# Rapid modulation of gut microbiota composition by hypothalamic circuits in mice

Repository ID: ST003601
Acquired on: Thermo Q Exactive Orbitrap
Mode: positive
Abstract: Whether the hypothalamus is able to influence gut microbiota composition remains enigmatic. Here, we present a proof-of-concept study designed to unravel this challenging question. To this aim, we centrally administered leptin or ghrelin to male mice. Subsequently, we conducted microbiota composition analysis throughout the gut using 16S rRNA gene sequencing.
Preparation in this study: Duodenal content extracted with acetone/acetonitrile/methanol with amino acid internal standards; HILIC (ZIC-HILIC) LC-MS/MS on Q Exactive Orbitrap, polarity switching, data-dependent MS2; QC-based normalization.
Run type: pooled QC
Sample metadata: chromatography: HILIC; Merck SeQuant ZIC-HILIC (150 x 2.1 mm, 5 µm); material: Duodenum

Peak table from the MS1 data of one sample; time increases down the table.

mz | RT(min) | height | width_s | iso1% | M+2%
127.032 | 22.04 | 2.0e4 | 22 | - | -
227.916 | 22.15 | 2.6e4 | 138 | - | -
251.185 | 22.15 | 2.3e4 | 96 | - | -
183.975 | 22.15 | 2.0e4 | 32 | - | -
178.123 | 22.21 | 6.1e4 | 753 | - | -
184.933 | 22.21 | 2.6e4 | 83 | - | -
132.987 | 22.21 | 2.4e4 | 42 | - | -
228.232 | 22.21 | 1.9e4 | 67 | - | -
83.081 | 22.26 | 1.1e5 | 22 | - | -
662.571 | 22.26 | 3.7e4 | 167 | - | -
636.553 | 22.26 | 3.1e4 | 460 | - | -
330.279 | 22.26 | 2.2e4 | 115 | - | -
355.339 | 22.31 | 2.3e4 | 32 | - | -
244.190 | 22.36 | 2.3e4 | 77 | - | -
135.092 | 22.36 | 2.2e4 | 54 | - | -
192.138 | 22.36 | 1.9e4 | 22 | - | -
227.925 | 22.42 | 4.1e4 | 164 | - | -
353.268 | 22.42 | 2.0e4 | 48 | - | -
82.048 | 22.52 | 5.5e5 | 100 | - | -
89.079 | 22.52 | 4.2e4 | 692 | - | -
156.113 | 22.52 | 2.5e4 | 96 | - | -
206.154 | 22.52 | 2.1e4 | 90 | - | -
210.124 | 22.52 | 2.0e4 | 42 | - | -
141.113 | 22.58 | 4.9e5 | 61 | - | -
61.040 | 22.58 | 2.4e5 | 113 | - | -
135.003 | 22.58 | 7.4e4 | 212 | - | -
164.920 | 22.58 | 2.9e4 | 119 | - | -
174.149 | 22.58 | 2.6e4 | 103 | - | -
95.063 | 22.58 | 2.5e4 | 19 | - | -
172.108 | 22.58 | 2.4e4 | 135 | - | -
198.004 | 22.58 | 2.3e4 | 151 | - | -
148.935 | 22.58 | 2.1e4 | 129 | - | -
301.885 | 22.58 | 2.1e4 | 80 | - | -
174.112 | 22.58 | 2.1e4 | 13 | - | -
132.003 | 22.63 | 3.5e4 | 264 | - | -
373.313 | 22.63 | 2.1e4 | 80 | - | -
123.055 | 22.69 | 6.1e5 | 45 | - | -
114.062 | 22.69 | 1.2e5 | 132 | - | -
95.057 | 22.69 | 3.1e4 | 42 | - | -
182.154 | 22.69 | 2.4e4 | 67 | - | -
73.084 | 22.69 | 1.9e4 | 26 | - | -
134.118 | 22.74 | 2.3e4 | 144 | - | -
424.305 | 22.79 | 2.5e4 | 122 | - | -
137.107 | 22.79 | 2.1e4 | 42 | - | -
400.320 | 22.79 | 2.1e4 | 42 | - | -
124.039 | 22.79 | 2.1e4 | 42 | - | -
226.936 | 22.85 | 4.7e4 | 215 | - | -
236.907 | 22.85 | 2.1e4 | 45 | - | -
74.060 | 22.90 | 5.9e5 | 58 | - | -
175.954 | 22.90 | 8.2e4 | 235 | - | -
223.962 | 22.90 | 4.2e4 | 116 | - | -
240.096 | 22.90 | 2.0e4 | 61 | - | -
88.076 | 22.95 | 8.4e5 | 87 | - | -
79.990 | 22.95 | 5.9e5 | 132 | - | -
142.123 | 22.95 | 8.3e4 | 701 | - | -
610.540 | 22.95 | 7.5e4 | 669 | - | -
243.941 | 22.95 | 2.9e4 | 164 | - | -
104.071 | 23.01 | 7.7e5 | 29 | - | -
138.055 | 23.01 | 3.2e4 | 209 | - | -
126.102 | 23.01 | 2.4e4 | 48 | - | -
186.087 | 23.01 | 2.2e4 | 61 | - | -
362.899 | 23.01 | 2.2e4 | 106 | - | -
83.071 | 23.01 | 2.1e4 | 64 | - | -
214.118 | 23.01 | 2.1e4 | 29 | - | -
157.133 | 23.01 | 1.9e4 | 26 | - | -
138.043 | 23.06 | 1.9e4 | 45 | - | -
151.096 | 23.17 | 1.5e5 | 673 | - | -
393.297 | 23.17 | 2.4e4 | 77 | - | -
183.975 | 23.17 | 2.4e4 | 23 | - | -
164.967 | 23.17 | 2.4e4 | 67 | - | -
165.112 | 23.17 | 2.0e4 | 16 | - | -
170.129 | 23.17 | 1.9e4 | 48 | - | -
79.990 | 23.22 | 5.1e5 | 58 | - | -
335.880 | 23.22 | 2.4e4 | 26 | - | -
115.050 | 23.22 | 2.2e4 | 48 | - | -
223.884 | 23.22 | 2.1e4 | 29 | - | -
150.058 | 23.27 | 6.8e5 | 26 | - | -
83.040 | 23.27 | 1.2e5 | 16 | - | -
118.066 | 23.27 | 1.0e5 | 13 | - | -
110.060 | 23.27 | 8.6e4 | 77 | - | -
114.033 | 23.27 | 5.0e4 | 93 | - | -
295.226 | 23.27 | 3.6e4 | 87 | - | -
172.097 | 23.27 | 2.5e4 | 219 | - | -
173.043 | 23.27 | 2.3e4 | 19 | - | -
173.128 | 23.27 | 2.0e4 | 19 | - | -
123.055 | 23.33 | 5.8e5 | 32 | - | -
141.113 | 23.33 | 4.6e5 | 19 | - | -
142.948 | 23.33 | 8.7e4 | 222 | - | -
132.987 | 23.33 | 2.3e4 | 55 | - | -
115.123 | 23.33 | 2.3e4 | 296 | - | -
168.102 | 23.33 | 2.1e4 | 42 | - | -
388.342 | 23.33 | 2.0e4 | 67 | - | -
81.043 | 23.38 | 6.2e4 | 26 | - | -
252.900 | 23.38 | 2.7e4 | 84 | - | -
79.043 | 23.38 | 2.4e4 | 68 | - | -
232.912 | 23.38 | 2.1e4 | 48 | - | -
186.019 | 23.38 | 2.1e4 | 52 | - | -
159.124 | 23.38 | 2.0e4 | 32 | - | -
81.065 | 23.43 | 3.7e4 | 19 | - | -
266.877 | 23.43 | 2.8e4 | 154 | - | -
